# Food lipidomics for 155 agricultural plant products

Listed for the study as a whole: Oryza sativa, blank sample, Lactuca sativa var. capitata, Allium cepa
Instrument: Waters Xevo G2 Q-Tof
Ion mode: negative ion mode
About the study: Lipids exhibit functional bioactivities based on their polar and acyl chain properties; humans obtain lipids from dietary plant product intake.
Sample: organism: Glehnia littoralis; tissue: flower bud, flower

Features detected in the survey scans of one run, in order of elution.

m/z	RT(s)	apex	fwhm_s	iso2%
759.616	316	5.2e2	6	-
742.619	316	4.0e2	4	-
999.555	316	3.2e2	6	-
734.590	316	2.1e2	6	-
381.371	317	9.2e2	8	-
1022.500	317	8.8e2	6	-
653.496	317	5.9e2	6	-
696.622	317	5.7e2	4	-
144.880	317	5.3e2	7	-
997.557	317	3.7e2	7	-
182.837	317	3.1e2	7	-
693.439	318	5.0e2	4	-
655.496	318	4.6e2	3	-
941.640	318	3.9e2	4	-
1002.658	319	7.7e2	5	-
844.676	319	4.3e2	6	-
109.040	319	7.1e2	5	-
760.475	319	2.4e2	4	-
144.921	320	2.0e2	5	-
844.603	320	7.0e2	3	-
191.017	320	4.4e2	6	-
601.463	320	3.4e2	4	-
857.611	321	7.6e2	8	-
763.462	321	2.3e2	5	-
528.479	321	2.2e2	6	-
792.536	321	2.0e2	3	-
829.596	322	4.3e2	5	-
939.517	322	4.7e2	1	-
799.425	322	3.8e2	5	-
492.488	322	3.6e2	3	-
734.462	322	2.9e2	5	-
771.437	323	3.2e2	3	-
752.565	323	5.5e2	3	-
826.564	323	5.4e2	1	-
795.453	323	4.1e2	6	-
757.438	323	2.3e2	4	-
800.416	323	2.1e2	3	-
765.474	323	2.0e2	3	-
395.388	323	8.8e2	2	-
874.680	323	4.6e2	3	-
